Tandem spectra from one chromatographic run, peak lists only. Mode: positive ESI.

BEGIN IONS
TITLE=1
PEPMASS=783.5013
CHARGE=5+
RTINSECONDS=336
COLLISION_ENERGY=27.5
283.2626 34
309.2804 100
346.9030 28
482.9154 32
525.0258 29
771.7291 34
779.0040 32
1101.2891 39
1101.5724 38
2003.7178 43
END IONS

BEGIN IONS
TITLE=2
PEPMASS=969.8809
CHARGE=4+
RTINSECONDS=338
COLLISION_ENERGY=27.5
283.1761 5
283.2649 4
309.2794 100
309.3135 6
310.2849 13
371.2314 4
703.4387 6
720.6165 5
772.2607 4
2740.8625 6
END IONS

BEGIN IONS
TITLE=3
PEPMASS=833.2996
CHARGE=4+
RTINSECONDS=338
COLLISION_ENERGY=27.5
309.2793 100
310.2825 15
372.3074 5
379.9317 4
414.5092 4
679.3018 6
END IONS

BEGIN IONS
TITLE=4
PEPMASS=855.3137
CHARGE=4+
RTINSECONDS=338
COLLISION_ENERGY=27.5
309.2795 100
310.2843 11
507.9954 5
595.8989 5
632.4279 5
651.3795 21
683.3794 5
956.1021 6
1241.7500 6
1591.6696 6
END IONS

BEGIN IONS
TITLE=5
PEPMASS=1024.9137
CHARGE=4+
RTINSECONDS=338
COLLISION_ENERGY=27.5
309.2793 100
310.2823 16
472.6098 13
508.0424 16
655.8286 12
1694.4215 14
1866.9274 14
3685.2859 15
3878.7100 15
END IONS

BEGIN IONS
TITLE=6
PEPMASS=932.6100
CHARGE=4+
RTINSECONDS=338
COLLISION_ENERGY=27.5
268.4671 9
309.2791 100
310.2830 19
367.6532 8
485.6399 9
635.6508 11
972.1057 12
2592.4150 13
END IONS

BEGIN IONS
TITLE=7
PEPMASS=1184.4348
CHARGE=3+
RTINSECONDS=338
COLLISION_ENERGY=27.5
309.2791 100
310.2826 21
330.0578 13
507.9674 24
547.3772 18
626.9742 16
679.5215 16
END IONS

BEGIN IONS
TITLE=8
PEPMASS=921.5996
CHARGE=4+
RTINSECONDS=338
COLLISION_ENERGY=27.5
309.2795 100
310.2830 15
339.8510 7
362.4478 6
437.9426 7
507.9834 9
674.2472 8
1598.1359 9
END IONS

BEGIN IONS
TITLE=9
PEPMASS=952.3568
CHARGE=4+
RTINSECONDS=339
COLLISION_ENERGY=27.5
283.2645 11
287.5229 9
309.2799 100
310.2843 13
536.4114 11
557.7083 10
718.8558 13
1555.6876 13
END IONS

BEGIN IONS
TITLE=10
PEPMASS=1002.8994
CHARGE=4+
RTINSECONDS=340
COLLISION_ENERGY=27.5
283.1758 8
307.2653 13
309.2796 100
310.2836 24
415.2534 5
914.6743 7
2165.2437 7
2671.5122 8
END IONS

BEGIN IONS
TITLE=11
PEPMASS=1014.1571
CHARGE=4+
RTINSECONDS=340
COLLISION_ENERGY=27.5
309.2797 100
310.2845 17
399.6759 10
546.3663 10
553.0895 9
733.0036 11
1244.5031 12
1267.8884 11
1364.0856 13
END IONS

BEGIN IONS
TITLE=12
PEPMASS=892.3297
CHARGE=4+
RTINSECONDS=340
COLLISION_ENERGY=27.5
283.2643 11
290.7334 7
309.2794 100
310.2814 16
507.9180 9
507.9848 14
518.1521 8
1116.3829 11
1350.4264 11
1908.8654 13
END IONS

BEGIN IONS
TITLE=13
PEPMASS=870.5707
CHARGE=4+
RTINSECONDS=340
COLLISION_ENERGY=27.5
283.2629 8
309.2789 100
310.2823 20
615.2754 8
947.4241 9
1973.9266 12
2819.6382 12
END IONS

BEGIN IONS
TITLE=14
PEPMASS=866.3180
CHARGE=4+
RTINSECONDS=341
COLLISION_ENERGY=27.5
309.2797 100
310.2839 14
367.5476 4
372.6594 5
474.9702 6
559.9996 6
569.6304 6
763.5859 7
1596.5795 7
2681.6741 7
END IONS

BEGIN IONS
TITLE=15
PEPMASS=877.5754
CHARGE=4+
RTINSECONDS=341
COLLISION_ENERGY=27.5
283.2640 6
309.2794 100
310.2829 17
508.0804 8
809.5259 11
855.1137 7
989.4443 6
1317.3745 8
2774.1877 8
3394.8870 8
END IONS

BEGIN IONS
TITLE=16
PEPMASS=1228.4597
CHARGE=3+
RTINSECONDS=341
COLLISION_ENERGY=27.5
299.2283 18
309.2812 100
350.2261 21
448.9701 21
489.6425 22
508.0166 24
522.1157 23
523.9701 24
536.6490 29
672.5323 28
END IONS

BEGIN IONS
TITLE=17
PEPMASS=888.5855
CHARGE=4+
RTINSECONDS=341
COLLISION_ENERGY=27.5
244.5944 5
261.9284 5
309.2796 100
310.2833 20
415.2534 6
650.1149 7
670.4974 9
1221.7576 9
1495.6106 9
1797.7026 9
END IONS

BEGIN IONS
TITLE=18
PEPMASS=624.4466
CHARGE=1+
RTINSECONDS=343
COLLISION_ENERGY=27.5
91.9494 100
91.9552 44
165.0915 38
352.4146 36
507.8998 45
END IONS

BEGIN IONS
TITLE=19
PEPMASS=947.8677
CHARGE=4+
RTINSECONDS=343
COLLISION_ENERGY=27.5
309.2794 100
310.2839 18
415.2583 7
851.6559 6
976.7397 6
1269.3864 5
1434.6541 6
1551.6680 5
2078.0803 7
2797.9502 6
END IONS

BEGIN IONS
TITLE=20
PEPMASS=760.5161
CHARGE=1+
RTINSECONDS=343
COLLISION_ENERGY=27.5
89.0603 2
91.9493 3
148.0043 100
184.0746 4
394.2729 2
395.2563 5
484.2503 4
502.2611 20
520.2728 6
END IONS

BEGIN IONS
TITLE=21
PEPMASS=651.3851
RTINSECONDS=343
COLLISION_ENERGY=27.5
86.0966 3
184.0739 100
185.0775 17
651.3867 4
END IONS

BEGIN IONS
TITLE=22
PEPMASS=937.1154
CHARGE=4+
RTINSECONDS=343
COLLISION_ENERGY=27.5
309.2794 100
310.2829 21
331.1753 4
381.5436 5
781.7941 4
783.4968 5
1029.8406 5
1125.4453 6
1207.9153 5
2172.2842 6
END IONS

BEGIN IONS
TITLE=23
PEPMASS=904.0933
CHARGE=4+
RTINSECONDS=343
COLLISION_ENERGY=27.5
306.8387 6
309.2794 100
310.2833 15
388.5650 7
508.0084 7
553.8618 7
761.2640 6
765.0160 8
1073.3595 8
2821.1477 9
END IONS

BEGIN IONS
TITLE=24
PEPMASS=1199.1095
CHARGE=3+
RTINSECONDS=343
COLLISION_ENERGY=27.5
309.2801 100
332.1816 18
422.7198 19
1418.7946 28
END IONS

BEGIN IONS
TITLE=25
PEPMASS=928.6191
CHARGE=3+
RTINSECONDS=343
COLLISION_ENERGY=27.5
241.1084 13
307.2634 22
309.2794 100
310.2841 17
428.8018 14
514.0938 12
662.0189 13
1176.6448 15
1285.8796 18
2587.1311 15
END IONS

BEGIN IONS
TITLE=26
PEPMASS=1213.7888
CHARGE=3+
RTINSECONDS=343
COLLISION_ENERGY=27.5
250.6977 14
309.2809 100
309.3131 24
310.2842 20
558.2972 19
669.4952 25
1816.4600 23
2516.5605 28
END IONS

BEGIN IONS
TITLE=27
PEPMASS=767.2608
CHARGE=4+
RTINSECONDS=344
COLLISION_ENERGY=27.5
258.7569 8
265.5692 8
309.2796 100
310.2834 19
902.7896 9
977.7045 11
1060.0973 12
1426.6016 11
1898.5502 11
1975.7760 12
END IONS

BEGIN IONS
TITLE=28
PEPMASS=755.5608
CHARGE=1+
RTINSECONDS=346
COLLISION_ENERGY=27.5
89.0601 76
91.9523 100
133.0866 34
268.0995 25
403.8434 31
433.3763 28
588.0413 29
624.5616 29
669.3511 25
674.6021 25
END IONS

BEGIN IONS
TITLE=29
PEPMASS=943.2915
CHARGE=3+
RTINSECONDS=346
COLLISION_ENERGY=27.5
283.1766 7
284.8969 5
307.2660 18
309.2795 100
310.2839 24
362.9921 7
END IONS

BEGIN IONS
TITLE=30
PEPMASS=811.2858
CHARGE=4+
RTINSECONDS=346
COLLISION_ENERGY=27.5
309.2796 100
310.2855 7
628.5356 6
842.7292 7
920.4272 7
1004.5250 7
1676.6274 7
2064.5972 7
2444.3149 7
2834.3240 8
END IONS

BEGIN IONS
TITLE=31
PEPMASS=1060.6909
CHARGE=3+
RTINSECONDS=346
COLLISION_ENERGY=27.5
309.2791 100
383.9544 22
397.9157 21
465.3831 22
570.9499 22
641.0001 22
985.0906 21
1083.2108 26
3040.5156 30
END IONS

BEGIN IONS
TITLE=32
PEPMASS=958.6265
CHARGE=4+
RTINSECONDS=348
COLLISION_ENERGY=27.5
277.0210 5
307.2645 7
309.2793 100
310.2822 22
327.2025 6
507.7295 5
824.3843 6
1499.6141 5
1654.5779 7
END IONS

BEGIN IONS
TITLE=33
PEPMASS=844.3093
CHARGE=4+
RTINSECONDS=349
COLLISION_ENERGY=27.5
283.1762 5
309.2798 100
310.2829 16
553.8829 5
813.1970 6
1110.0981 8
1259.4469 7
1709.0573 7
2056.2876 8
2462.6274 8
END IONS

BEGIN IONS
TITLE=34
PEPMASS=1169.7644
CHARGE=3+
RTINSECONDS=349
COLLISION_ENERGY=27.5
309.2809 100
310.2857 28
665.2501 18
824.6359 19
939.9117 22
948.6284 22
972.5682 20
2996.6606 27
3345.4175 26
END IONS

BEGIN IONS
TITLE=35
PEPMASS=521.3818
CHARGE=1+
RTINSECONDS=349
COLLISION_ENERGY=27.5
82.9286 10
91.9532 33
184.0741 23
194.9012 10
211.2542 11
254.9563 11
265.1763 17
313.2796 11
521.3822 100
END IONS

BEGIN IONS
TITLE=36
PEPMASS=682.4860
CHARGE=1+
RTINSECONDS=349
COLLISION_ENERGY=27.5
57.4757 10
91.9530 16
250.4041 11
573.1867 14
682.4874 100
END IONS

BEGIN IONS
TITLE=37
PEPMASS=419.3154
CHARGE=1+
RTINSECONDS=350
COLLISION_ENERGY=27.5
59.0618 26
91.9494 66
91.9546 33
105.8462 30
153.0552 54
251.0472 58
307.1100 100
363.1742 68
END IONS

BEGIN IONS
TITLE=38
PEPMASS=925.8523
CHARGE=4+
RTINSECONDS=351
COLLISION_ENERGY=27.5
309.2795 100
310.2830 17
337.2758 8
344.5105 6
376.6146 6
680.4159 8
899.8882 7
1026.5955 7
2195.3743 8
2311.6182 8
END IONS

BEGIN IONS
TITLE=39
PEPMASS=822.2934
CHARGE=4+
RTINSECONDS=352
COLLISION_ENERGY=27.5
246.5509 4
257.1377 3
309.2794 100
310.2836 14
327.3955 4
353.2509 7
450.0718 6
763.4887 8
1086.3005 6
END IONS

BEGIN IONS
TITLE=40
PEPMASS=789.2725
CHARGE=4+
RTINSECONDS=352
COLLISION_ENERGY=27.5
218.6208 6
261.4646 7
309.2793 100
310.2828 11
328.3976 7
481.4532 8
588.4305 7
677.8620 9
963.0771 8
1031.1072 9
END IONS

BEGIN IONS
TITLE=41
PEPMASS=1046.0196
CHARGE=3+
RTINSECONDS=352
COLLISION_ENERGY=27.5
309.2790 100
310.2827 20
382.5592 9
507.8932 16
764.4009 9
941.3445 11
1323.9965 11
2029.6450 11
2668.8162 12
2669.8679 11
END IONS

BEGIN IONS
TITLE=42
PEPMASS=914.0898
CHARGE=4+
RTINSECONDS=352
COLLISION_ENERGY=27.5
278.0533 5
307.2659 7
309.2798 100
310.2832 16
641.7700 8
829.2722 9
867.4402 8
1017.0799 8
END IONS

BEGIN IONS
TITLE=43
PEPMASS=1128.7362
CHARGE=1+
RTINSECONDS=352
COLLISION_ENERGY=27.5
91.9498 100
91.9555 52
104.1080 29
309.2837 25
450.2594 26
528.3977 27
609.2684 77
665.3333 39
677.4695 32
1065.9070 32
END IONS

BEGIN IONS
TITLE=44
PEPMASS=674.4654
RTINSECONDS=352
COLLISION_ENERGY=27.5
86.0967 5
146.9819 3
184.0740 100
185.0776 15
END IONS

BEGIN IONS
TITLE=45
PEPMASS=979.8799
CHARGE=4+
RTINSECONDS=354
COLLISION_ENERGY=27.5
268.2741 14
283.2641 24
309.2789 100
310.2838 22
1007.5148 23
1573.0648 20
1596.2064 23
3873.0286 25
END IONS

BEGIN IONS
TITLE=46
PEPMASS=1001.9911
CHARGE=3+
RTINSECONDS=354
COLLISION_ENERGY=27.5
272.3800 6
309.2791 100
309.3115 12
310.2828 14
345.1702 7
345.2179 6
348.6369 7
376.6152 8
459.1873 8
END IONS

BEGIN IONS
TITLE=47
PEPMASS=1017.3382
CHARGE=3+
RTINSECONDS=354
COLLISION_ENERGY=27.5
211.7251 5
221.1389 5
263.2972 5
269.7374 5
309.2799 100
310.2831 20
1441.7788 8
1988.4875 8
2429.9717 9
2640.7842 8
END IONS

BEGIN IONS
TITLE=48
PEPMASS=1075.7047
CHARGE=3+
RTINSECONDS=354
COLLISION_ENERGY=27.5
229.5295 9
306.6099 9
309.2801 100
310.2815 20
460.1956 11
720.1550 15
2146.3335 16
2152.5471 18
END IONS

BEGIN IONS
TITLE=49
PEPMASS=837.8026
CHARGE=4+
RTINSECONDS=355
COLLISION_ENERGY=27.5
283.2650 15
309.2793 100
310.2839 19
496.9761 14
1345.6780 16
1726.0098 16
2044.7050 23
2095.4851 17
2528.7710 21
END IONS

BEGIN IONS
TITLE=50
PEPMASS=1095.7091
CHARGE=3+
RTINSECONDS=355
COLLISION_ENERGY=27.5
309.2788 100
507.8916 53
669.8786 44
686.3016 45
695.4917 74
804.4653 44
826.0569 44
1180.8918 54
1597.9586 52
2513.8459 58
END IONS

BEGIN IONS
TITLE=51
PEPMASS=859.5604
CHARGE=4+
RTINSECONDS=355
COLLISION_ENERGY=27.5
309.2792 100
310.2836 27
345.8553 15
383.9315 11
495.0829 13
568.8632 15
1111.7598 16
END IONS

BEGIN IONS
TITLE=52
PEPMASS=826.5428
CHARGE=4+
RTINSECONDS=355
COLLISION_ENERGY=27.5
274.2443 11
274.3439 11
283.2636 21
309.2798 100
376.9478 13
738.6907 15
762.4337 16
2952.1575 19
3178.7991 18
END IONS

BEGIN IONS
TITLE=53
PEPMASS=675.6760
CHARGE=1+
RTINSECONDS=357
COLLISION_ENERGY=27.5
91.9506 14
184.0740 100
185.0775 18
186.0789 11
201.0620 4
257.7300 4
278.0350 4
321.3169 5
338.3425 7
496.0020 4
END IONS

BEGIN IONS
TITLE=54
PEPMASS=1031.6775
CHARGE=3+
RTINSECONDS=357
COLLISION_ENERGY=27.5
247.4396 4
264.8930 5
283.1756 5
309.2798 100
310.2844 12
623.1224 6
675.2401 7
811.0398 8
1696.4495 7
1790.3000 8
END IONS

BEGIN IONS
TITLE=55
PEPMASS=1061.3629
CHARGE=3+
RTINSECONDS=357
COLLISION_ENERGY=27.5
251.0080 7
274.7451 6
309.2795 100
310.2829 20
911.5236 10
1783.5328 11
END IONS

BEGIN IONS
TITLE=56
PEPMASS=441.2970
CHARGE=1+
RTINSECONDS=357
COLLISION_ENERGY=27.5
91.9486 35
91.9549 24
315.1580 13
441.3001 100
END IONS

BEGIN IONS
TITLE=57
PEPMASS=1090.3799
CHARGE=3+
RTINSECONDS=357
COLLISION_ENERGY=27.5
270.4031 12
309.2793 100
310.2850 17
359.5991 16
399.9897 15
518.8092 16
997.3967 18
2714.7607 22
3083.2583 26
END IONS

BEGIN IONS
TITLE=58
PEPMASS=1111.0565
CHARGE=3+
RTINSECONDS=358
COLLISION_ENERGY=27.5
255.7198 25
309.2793 100
310.2850 35
391.2692 30
460.9439 32
653.7165 37
1026.3862 45
END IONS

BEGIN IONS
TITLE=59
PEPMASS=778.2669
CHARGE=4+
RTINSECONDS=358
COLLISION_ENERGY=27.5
309.2794 100
310.2834 15
344.1087 5
530.7144 7
586.2712 6
1465.3984 8
2109.1194 7
2402.4465 9
END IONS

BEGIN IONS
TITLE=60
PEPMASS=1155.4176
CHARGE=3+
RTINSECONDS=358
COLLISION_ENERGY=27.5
276.4946 18
309.2795 100
507.7788 28
554.7139 21
555.9388 24
615.2740 23
671.6309 24
842.2777 24
963.1358 27
1290.8739 27
END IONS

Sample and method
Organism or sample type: Mus musculus
MS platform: Thermo Q Exactive Orbitrap
Study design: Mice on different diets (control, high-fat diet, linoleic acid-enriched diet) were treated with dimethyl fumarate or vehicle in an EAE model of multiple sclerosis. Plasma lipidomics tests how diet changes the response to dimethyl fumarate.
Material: blood plasma
Treatment: vehicle
Medium: linoleic acid-enriched diet
This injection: chromatography: Reversed phase; Thermo Acclaim C30 (150 x 2.1mm,3um); sample source: Plasma
Study: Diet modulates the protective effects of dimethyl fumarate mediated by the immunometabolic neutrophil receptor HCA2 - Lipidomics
